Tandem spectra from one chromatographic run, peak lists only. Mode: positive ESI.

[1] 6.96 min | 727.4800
```
    725.4563=35
    724.9521=68
    724.4502=89
    451.2435=16
    407.2160=15
    291.2404=45
    247.2130=60
    177.1174=53
    166.0954=18
    165.0956=22
    155.1037=14
    147.0842=16
    144.0816=19
    133.0899=100
    124.0845=22
    121.0680=29
    102.0709=16
    89.0627=50
```

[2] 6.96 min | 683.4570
```
    681.4268=31
    680.9246=59
    680.4231=88
    451.2442=12
    291.2404=40
    247.2130=54
    177.1174=47
    166.0959=13
    165.0957=23
    155.1038=14
    147.0848=15
    146.0980=11
    144.0816=14
    133.0897=100
    124.0847=22
    121.0680=32
    102.0709=20
    89.0628=49
```

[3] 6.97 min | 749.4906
```
    747.4682=34
    746.9667=60
    746.4638=73
    451.2423=15
    291.2400=40
    247.2126=53
    221.1447=14
    177.1174=51
    166.0952=20
    165.0957=17
    155.1037=14
    147.0844=15
    144.0816=20
    133.0899=100
    124.0841=18
    121.0684=23
    102.0707=14
    89.0626=53
```

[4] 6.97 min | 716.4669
```
    713.4318=13
    691.4132=15
    495.2729=25
    451.2434=33
    407.2159=28
    363.1892=11
    291.2411=50
    247.2132=69
    221.1452=15
    177.1174=54
    166.0949=20
    165.0955=18
    147.0847=18
    144.0811=24
    133.0899=100
    121.0679=24
    89.0630=61
    87.0467=11
```

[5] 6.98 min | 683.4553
```
    681.4324=38
    680.9298=76
    680.4261=100
    451.2467=17
    407.2192=16
    291.2425=42
    248.2175=12
    247.2148=55
    177.1189=47
    166.0967=15
    165.0969=20
    147.0856=16
    144.0829=20
    133.0906=93
    124.0854=22
    121.0692=36
    102.0718=19
    89.0634=61
```

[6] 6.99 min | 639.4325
```
    637.9038=11
    637.4031=35
    636.9014=68
    636.3995=100
    451.2468=11
    407.2196=11
    291.2430=31
    247.2148=45
    177.1188=33
    166.0967=11
    165.0968=19
    147.0856=14
    144.0820=11
    133.0909=82
    124.0855=20
    121.0692=37
    102.0719=14
    89.0634=43
```

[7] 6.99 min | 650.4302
```
    625.3792=14
    495.2747=26
    451.2476=41
    407.2187=34
    363.1913=14
    337.1200=13
    291.2424=54
    247.2142=70
    221.1461=13
    177.1192=46
    166.0962=20
    165.0969=18
    149.1013=13
    147.0854=20
    144.0821=26
    133.0910=100
    121.0688=27
    89.0635=57
```

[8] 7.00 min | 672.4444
```
    647.8943=15
    647.3923=21
    495.2741=25
    451.2474=38
    407.2195=28
    291.2430=58
    247.2146=71
    221.1463=18
    177.1189=55
    166.0962=21
    165.0974=20
    147.0861=18
    144.0823=28
    133.0910=100
    121.0692=29
    89.0635=72
    87.0482=14
    85.1048=14
```

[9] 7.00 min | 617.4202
```
    615.8911=11
    615.3885=31
    614.8869=65
    614.3857=100
    451.2461=11
    407.2197=11
    291.2429=25
    247.2145=43
    177.1192=30
    166.0968=9
    165.0970=15
    147.0850=14
    144.0825=10
    133.0907=66
    124.0854=13
    121.0693=34
    102.0720=13
    89.0632=38
```

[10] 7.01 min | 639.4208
```
    637.9034=11
    637.4036=36
    636.9020=67
    636.3992=100
    451.2464=13
    407.2194=13
    291.2433=25
    247.2145=41
    177.1186=33
    166.0970=13
    165.0972=15
    147.0863=12
    144.0824=14
    133.0908=65
    124.0859=16
    121.0691=34
    102.0715=13
    89.0635=48
```

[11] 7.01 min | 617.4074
```
    615.8907=9
    615.3879=30
    614.8869=64
    614.3857=100
    451.2468=14
    407.2186=10
    291.2425=24
    247.2148=39
    177.1186=27
    166.0971=9
    165.0964=15
    147.0858=11
    144.0825=11
    133.0909=51
    124.0855=13
    121.0695=34
    102.0720=11
    89.0635=36
```

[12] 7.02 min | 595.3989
```
    593.3732=36
    592.8720=63
    592.3714=100
    495.2746=10
    451.2456=12
    407.2188=11
    291.2429=21
    247.2139=36
    177.1187=26
    166.0969=10
    165.0967=12
    147.0857=13
    144.0824=12
    133.0906=58
    124.0856=16
    121.0690=40
    102.0715=11
    89.0632=39
```

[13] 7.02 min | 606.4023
```
    581.3488=16
    495.2744=27
    451.2468=36
    407.2183=39
    363.1908=15
    291.2423=39
    247.2144=77
    177.1185=50
    166.0959=13
    165.0965=24
    149.1014=15
    147.0859=21
    144.0828=27
    133.0907=100
    121.0689=35
    89.0634=72
    87.0477=13
    85.1047=14
```

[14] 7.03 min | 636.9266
```
    633.4416=17
    495.2764=16
    451.2478=24
    407.2188=18
    337.1164=19
    291.2424=43
    247.2150=63
    188.1101=15
    177.1183=47
    166.0965=20
    165.0970=25
    147.0859=19
    144.0823=32
    133.0905=100
    124.0854=16
    121.0692=39
    102.0716=14
    89.0634=60
```

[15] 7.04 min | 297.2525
```
    279.2398=8
    170.1317=7
    169.1283=100
    155.1485=22
    153.1326=6
    149.1374=5
    137.1364=6
    135.1215=16
    131.0907=5
    127.1166=5
    121.1053=8
    109.1051=21
    107.0900=9
    95.0893=34
    93.0737=12
    81.0734=25
    79.0573=7
    67.0576=7
```

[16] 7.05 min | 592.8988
```
    590.4161=14
    589.4119=17
    495.2738=18
    451.2449=22
    407.2189=19
    291.2429=33
    247.2143=60
    177.1187=56
    166.0962=22
    165.0962=26
    149.1007=19
    147.0853=22
    144.0823=26
    133.0905=100
    124.0855=16
    121.0687=48
    102.0719=17
    89.0635=64
```

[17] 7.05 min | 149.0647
```
    149.0646=17
    106.0408=8
    105.0384=100
    96.0561=5
    95.0531=42
    91.0602=5
    77.0432=22
```

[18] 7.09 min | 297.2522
```
    251.2452=16
    184.1473=11
    183.1441=100
    169.1645=35
    169.1283=7
    153.1324=13
    141.1316=5
    135.1210=10
    121.1053=9
    113.0634=4
    109.1044=18
    107.0889=7
    95.0891=32
    93.0735=11
    83.0892=5
    81.0733=16
    79.0577=5
    67.0580=6
```

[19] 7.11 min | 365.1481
```
    365.1489=100
    363.2468=7
    243.1058=15
    89.0634=13
```

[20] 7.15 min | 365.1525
```
    365.1522=100
    362.7522=14
    362.2462=8
    277.1044=6
    251.0909=10
    243.1078=5
    241.2251=8
    233.0710=5
    207.0628=6
    163.0811=5
    105.0371=6
```

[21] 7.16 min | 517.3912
```
    517.3947=100
    515.3405=2
    419.2422=1
    375.2149=1
    261.2345=1
    251.0906=1
    247.2163=1
    227.1371=1
    221.1463=1
    177.1200=2
    155.1077=1
    144.0834=2
    133.0914=7
    121.0698=2
    102.0740=1
    99.0466=1
    89.0644=4
    85.1057=2
```

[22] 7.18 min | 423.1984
```
    423.1987=100
    421.3044=8
    420.3005=37
    372.2368=2
    371.2278=8
    354.2206=2
    353.2149=5
    302.1580=8
    301.1556=36
    293.1470=2
    243.1095=2
    180.9982=3
    163.0823=2
    163.0613=3
    162.9879=2
    133.0926=3
    105.0387=3
    89.0651=2
```

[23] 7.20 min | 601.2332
```
    601.2339=100
    599.3841=3
    480.1926=2
    479.1907=8
    451.2521=1
    382.1168=4
    381.1121=25
    365.1548=2
    261.2339=1
    261.1220=1
    234.0926=2
    233.0892=20
    177.1213=2
    163.0827=1
    149.0667=1
    133.0919=5
    121.0700=2
    89.0646=4
```

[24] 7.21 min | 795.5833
```
    795.5840=100
    793.5663=3
    177.1205=1
    133.0926=2
    89.0637=1
```

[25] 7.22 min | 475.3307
```
    475.3297=100
    473.8203=3
    473.3673=60
    472.8225=33
    472.3209=45
    450.8065=2
    450.3061=4
    371.2260=2
    277.1112=3
    251.0935=4
    233.0821=3
    221.1485=2
    207.0639=2
    177.1218=9
    133.0918=14
    102.0731=3
    93.0760=2
    89.0642=12
```

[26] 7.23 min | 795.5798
```
    795.5804=100
    793.5613=1
    133.0910=1
    89.0648=1
```

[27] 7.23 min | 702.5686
```
    702.5688=45
    686.5449=8
    685.5405=28
    503.3299=9
    315.3039=12
    271.2735=7
    265.1758=7
    221.1483=16
    177.1199=53
    175.1040=6
    134.0950=6
    133.0916=100
    131.0744=6
    127.1539=7
    117.0960=7
    113.1380=10
    89.0641=50
    85.1050=12
```

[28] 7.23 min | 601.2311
```
    601.2311=100
    599.3827=3
    480.1926=3
    479.1884=13
    383.1203=1
    382.1154=4
    381.1110=22
    365.1486=1
    261.2324=1
    261.1216=2
    234.0910=2
    233.0880=17
    177.1194=2
    163.0835=1
    149.0668=1
    133.0920=6
    121.0693=1
    89.0633=4
```

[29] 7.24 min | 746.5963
```
    746.5956=60
    730.5723=10
    729.5679=23
    547.3572=7
    315.3028=9
    271.2741=7
    265.1756=7
    221.1478=14
    183.2178=6
    177.1195=52
    133.0914=100
    131.0751=7
    127.1528=7
    117.0967=7
    113.1367=7
    99.1211=7
    89.0641=43
    85.1055=11
```

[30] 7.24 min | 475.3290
```
    475.3277=86
    473.8262=3
    473.3666=100
    473.3262=16
    472.8206=30
    472.3188=39
    450.8060=2
    450.3034=5
    318.2177=2
    289.1705=2
    277.1065=4
    251.0900=6
    207.0627=3
    177.1189=3
    154.0938=2
    133.0922=12
    89.0637=8
    85.1056=4
```

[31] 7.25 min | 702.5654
```
    702.5670=47
    686.5428=10
    685.5372=28
    503.3264=9
    315.3023=8
    271.2750=6
    265.1757=6
    221.1478=12
    177.1192=54
    175.1029=6
    133.0911=100
    127.1532=7
    117.0952=8
    113.1367=7
    99.1212=7
    89.0636=55
    85.1048=13
    71.0892=6
```

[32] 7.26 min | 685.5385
```
    685.5348=4
    683.4632=28
    315.3046=4
    221.1480=11
    178.1220=5
    177.1190=46
    175.1051=5
    135.1081=4
    134.0942=5
    133.0909=100
    127.1532=8
    117.0958=7
    113.1376=5
    99.1223=4
    89.0638=55
    87.0484=4
    85.1052=13
    71.0887=6
```

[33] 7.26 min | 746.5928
```
    746.5936=68
    730.5694=9
    729.5654=24
    547.3580=8
    315.3022=11
    271.2754=7
    265.1744=8
    221.1474=15
    183.2180=8
    177.1187=54
    175.1045=6
    133.0910=100
    131.0751=6
    127.1526=6
    117.0963=8
    113.1371=9
    89.0640=43
    85.1056=7
```

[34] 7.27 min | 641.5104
```
    639.4322=28
    459.2987=5
    415.2698=4
    315.3057=4
    265.1771=4
    221.1475=8
    177.1190=44
    134.0956=8
    133.0911=100
    131.0748=4
    127.1531=4
    117.0951=6
    113.1364=5
    111.1210=4
    89.0635=48
    87.0482=5
    85.1055=18
    71.0891=4
```

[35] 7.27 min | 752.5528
```
    752.5529=100
    749.5356=1
```

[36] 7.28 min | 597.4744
```
    595.3983=31
    415.2681=5
    381.1026=9
    371.2390=6
    340.2268=5
    233.0849=8
    221.1434=7
    177.1168=46
    163.0784=6
    149.0633=9
    134.0933=10
    133.0895=100
    117.0943=7
    113.1351=6
    111.1198=5
    89.0624=79
    85.1041=20
    71.0892=8
```

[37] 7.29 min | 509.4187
```
    507.3438=89
    465.3879=5
    340.2263=6
    327.2094=10
    296.2016=9
    289.1713=7
    283.1847=5
    221.1437=7
    177.1169=44
    134.0928=5
    133.0895=100
    127.1519=7
    97.1035=5
    90.0661=10
    89.0628=80
    87.0466=7
    85.1044=25
    71.0894=14
```

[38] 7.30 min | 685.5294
```
    683.4489=8
    315.2969=5
    271.2721=5
    221.1445=9
    183.2157=5
    178.1206=4
    177.1167=46
    175.1006=5
    134.0919=7
    133.0895=100
    127.1510=4
    117.0937=7
    113.1356=7
    99.1201=4
    89.0626=49
    87.0463=7
    85.1041=9
    71.0894=4
```

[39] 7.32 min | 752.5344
```
    752.5347=38
    751.5311=100
```

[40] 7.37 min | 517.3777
```
    517.3798=100
    515.3633=1
    318.2120=1
    296.1970=1
    277.1007=1
    177.1154=1
    133.0875=2
    124.0823=1
    89.0611=1
```

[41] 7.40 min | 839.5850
```
    839.5851=100
    836.6341=1
    177.1154=1
    133.0879=1
    89.0622=1
```

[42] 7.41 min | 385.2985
```
    385.2989=100
    365.1532=2
    363.2363=2
    362.7393=3
    362.2383=6
    340.2238=2
    321.1271=4
    293.1463=2
    277.0998=12
    251.0842=11
    233.0711=6
    225.0665=2
    207.0565=8
    205.0979=3
    181.0407=2
    163.0289=3
    161.0682=2
    89.0616=2
```

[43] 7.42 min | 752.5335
```
    752.5344=39
    751.5306=100
```

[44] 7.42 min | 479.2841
```
    465.3871=3
    349.1467=8
    293.0828=9
    283.1794=4
    275.0724=8
    237.0191=11
    220.0119=8
    219.0082=100
    200.9974=10
    193.0650=5
    191.0132=15
    177.1136=4
    175.0191=3
    155.0122=3
    147.0224=3
    137.0017=44
    133.0880=9
    89.0617=7
```

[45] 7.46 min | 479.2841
```
    477.3276=4
    465.3861=3
    349.1454=5
    293.0845=8
    283.1781=8
    275.0699=7
    237.0197=10
    220.0111=7
    219.0083=100
    200.9973=10
    193.0660=5
    191.0132=16
    177.1138=8
    147.0223=5
    137.0020=42
    133.0875=22
    89.0608=14
    85.1030=4
```

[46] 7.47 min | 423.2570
```
    237.0556=5
    199.0031=16
    181.9957=5
    180.9924=100
    162.9816=32
    152.9970=40
    134.9862=10
```

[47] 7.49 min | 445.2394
```
    445.2398=23
    443.3415=100
    389.1762=10
    333.1121=5
    315.1014=7
    259.0375=6
    179.0706=7
```

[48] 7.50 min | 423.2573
```
    237.0558=4
    199.0031=15
    181.9956=4
    180.9922=100
    162.9815=36
    152.9971=46
    134.9862=13
```

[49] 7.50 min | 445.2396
```
    445.2395=13
    443.3414=100
    389.1758=6
    333.1127=3
    315.1013=4
    259.0382=3
    179.0707=4
```

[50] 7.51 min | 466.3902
```
    311.1281=5
    283.1784=10
    277.1015=5
    255.0645=4
    252.1704=48
    239.1514=5
    237.0560=11
    199.0026=19
    195.1251=5
    180.9922=100
    177.1156=21
    162.9816=15
    161.0671=15
    152.9971=15
    133.0878=73
    89.0616=88
    85.1033=19
    71.0877=11
```

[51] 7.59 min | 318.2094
```
    318.2092=100
    296.1973=9
    277.0991=36
    251.0825=56
    233.0723=29
    227.1070=23
    207.0571=44
    205.0933=26
    189.0465=10
    183.0797=17
    181.0408=18
    163.0280=17
    161.0676=29
    150.0656=29
    149.0615=35
    148.0603=9
    106.0375=9
    105.0351=16
```

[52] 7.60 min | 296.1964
```
    296.1965=100
    277.0980=42
    274.1851=9
    251.0829=54
    233.0721=33
    225.0687=15
    208.0607=6
    207.0563=55
    205.0937=27
    189.0461=15
    183.0797=34
    181.0409=17
    163.0292=29
    161.0677=30
    148.0582=9
    145.0193=12
    139.0551=10
    119.0003=7
```

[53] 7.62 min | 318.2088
```
    318.2104=100
    296.1974=12
    277.0973=19
    251.0810=32
    233.0739=17
    227.1071=14
    207.0565=30
    205.0920=26
    189.0435=10
    183.0820=16
    181.0395=10
    163.0293=22
    161.0658=18
    151.0691=10
    150.0639=52
    149.0607=84
    106.0375=14
    105.0347=32
```

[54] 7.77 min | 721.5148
```
    721.5153=100
    719.4974=1
    719.4694=1
    133.0859=1
```

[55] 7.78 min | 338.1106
```
    338.1067=77
    177.0072=83
    159.1160=30
    158.9990=71
    147.1185=31
    134.9968=47
    133.1028=31
    121.1023=30
    116.9861=39
    98.9770=100
    95.0857=26
    81.0727=44
```

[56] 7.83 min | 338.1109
```
    338.1089=100
    177.0080=58
    158.9978=64
    145.1037=27
    134.9968=22
    107.0868=20
    98.9760=56
    95.0864=18
```

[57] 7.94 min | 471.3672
```
    471.3681=100
    469.3458=3
    454.3467=1
    453.3423=1
    447.3005=1
    423.3311=1
    261.1109=1
    245.2267=1
    185.1350=1
    181.1239=1
    180.9886=1
    159.1193=1
    147.1202=1
    121.1027=1
    97.1038=1
    97.0649=1
    95.0872=2
```

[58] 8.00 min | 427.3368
```
    427.3354=100
    425.3401=3
    425.3104=2
    411.3640=4
    409.3167=3
    383.3248=4
    382.3200=16
    381.3187=47
    353.2812=2
    311.2952=4
    273.2211=10
    259.2031=3
    243.1745=9
    187.1475=2
    159.1187=3
    149.1342=2
    147.1183=2
    95.0875=4
```

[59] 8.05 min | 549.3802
```
    549.3804=100
    547.4113=4
    547.3655=5
    546.4095=17
    421.2217=1
    381.1896=1
    338.1084=2
    337.1074=8
    233.0808=1
    142.0614=1
    115.0752=1
```

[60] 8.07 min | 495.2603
```
    495.2599=100
    493.3324=96
    493.2541=4
    492.3391=5
    441.2127=10
    440.1986=7
    439.1988=32
    385.1489=3
    383.1360=9
    283.1765=4
    251.0339=3
    177.1217=3
    133.0863=11
    95.0855=4
    89.0615=4
    87.0449=4
```

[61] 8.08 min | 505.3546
```
    505.3541=100
    503.3858=13
    503.3415=4
    502.3844=36
    502.2845=1
    501.3790=1
    377.1983=1
    337.1666=2
    267.1627=1
    215.0230=1
    159.1169=1
    156.0782=1
    142.0620=1
    133.1021=1
    101.0598=2
```

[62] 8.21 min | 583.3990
```
    583.4003=100
    447.2968=4
    394.1382=4
    319.0655=4
    265.0027=8
    264.0011=19
    262.9961=44
    245.9886=4
    244.9887=11
    236.0052=3
    235.0010=19
    219.0033=5
    216.9931=5
    199.0002=5
    181.9933=5
    180.9904=29
    162.9798=6
    152.9954=5
```

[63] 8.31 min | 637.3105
```
    637.3099=36
    583.2537=6
    582.2507=32
    581.2468=100
    526.1870=8
    525.1837=33
    469.1202=6
    394.0911=6
    393.0881=38
    338.0281=4
    337.0252=30
    295.1091=3
    239.0465=5
    189.1635=2
    147.1178=8
```

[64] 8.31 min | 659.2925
```
    659.2915=100
    657.4534=12
    656.4033=1
    640.3170=2
    639.3243=3
    601.3103=1
    583.2550=3
    582.2482=2
    394.0904=1
    338.0310=1
    163.0748=1
    147.1150=1
```

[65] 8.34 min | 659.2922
```
    659.2917=100
    657.4559=41
    337.1070=5
```

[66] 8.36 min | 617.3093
```
    617.3109=100
    615.4367=8
    614.4413=6
    613.9233=5
    561.2494=14
    558.0194=9
    540.0087=21
    477.9919=10
    455.9898=5
    393.9742=5
    389.1711=7
    331.0958=9
    315.0978=29
    275.0307=9
    269.1381=22
    259.0358=14
    179.0683=14
    177.0271=4
```

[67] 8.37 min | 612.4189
```
    612.4195=100
    610.3367=2
    609.9180=2
    609.4094=3
    609.3305=4
    561.2482=2
    447.2938=2
    389.2525=1
    389.1712=2
    317.1703=2
    315.1043=3
    283.2644=5
    269.1397=2
    259.0338=2
    209.0585=2
    199.0049=2
    180.9908=6
    117.0918=4
```

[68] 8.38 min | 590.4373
```
    588.4166=50
    587.4173=100
    533.2544=14
    397.2242=31
    379.2114=22
    323.1465=11
    265.1222=10
    245.1003=13
    209.0582=26
    180.9904=11
    175.1338=23
    163.0538=10
    157.1214=13
    143.0351=18
    117.0914=44
    108.0872=14
    99.0811=20
    87.0452=14
```

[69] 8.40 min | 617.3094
```
    617.3116=100
    615.4316=7
    613.9218=10
    561.2465=13
    558.0251=9
    543.2373=7
    540.0062=26
    487.1718=6
    477.9924=10
    475.9964=6
    389.1719=19
    333.1070=7
    331.0922=8
    315.0982=32
    275.0320=6
    269.1385=21
    259.0347=14
    179.0695=13
```

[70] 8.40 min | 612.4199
```
    612.4183=100
    610.3409=2
    609.9148=1
    609.4177=2
    609.3417=4
    505.3419=1
    389.2503=3
    389.1700=2
    317.1748=2
    315.0989=3
    283.2664=2
    269.1353=3
    259.0352=2
    233.1749=1
    209.0578=2
    180.9896=2
    175.1340=1
    117.0908=2
```

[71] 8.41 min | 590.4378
```
    588.4174=45
    587.4174=100
    411.3666=4
    397.2230=4
    291.2181=3
    233.1752=8
    215.1335=3
    209.0573=5
    180.9901=8
    175.1332=17
    159.1236=3
    157.1237=11
    137.1079=9
    117.0919=24
    115.0761=6
    108.0865=13
    99.0814=8
    87.0449=11
```

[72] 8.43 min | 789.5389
```
    789.5392=100
    787.5133=1
    786.5503=1
    551.3228=1
    477.3497=1
    475.3190=1
    445.2333=1
    365.1385=1
    337.1069=2
    311.2862=1
    310.2847=4
    309.2804=4
    184.0733=2
    133.0874=1
```

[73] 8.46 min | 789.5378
```
    789.5391=100
    787.5555=4
    786.5088=2
    785.5569=1
    477.3343=2
    475.3230=3
    445.2341=4
    365.1299=2
    337.1021=2
    311.2882=1
    310.2855=6
    309.2800=4
    233.1773=1
    184.0744=4
    177.1124=2
    134.0889=1
    133.0914=1
    89.0595=1
```

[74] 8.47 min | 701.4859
```
    701.4854=100
    311.2836=1
    310.2835=2
    309.2788=1
    184.0739=1
```

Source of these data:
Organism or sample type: Homo sapiens
MS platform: maXis
Study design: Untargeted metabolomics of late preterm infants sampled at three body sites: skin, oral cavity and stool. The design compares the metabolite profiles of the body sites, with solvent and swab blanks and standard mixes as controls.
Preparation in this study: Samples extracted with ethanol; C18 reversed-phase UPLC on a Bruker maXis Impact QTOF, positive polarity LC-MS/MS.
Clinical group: healthy late preterm infant
Material: oral cavity swab
Method: C18 RP-UPLC maXis Impact positive mode
Keywords: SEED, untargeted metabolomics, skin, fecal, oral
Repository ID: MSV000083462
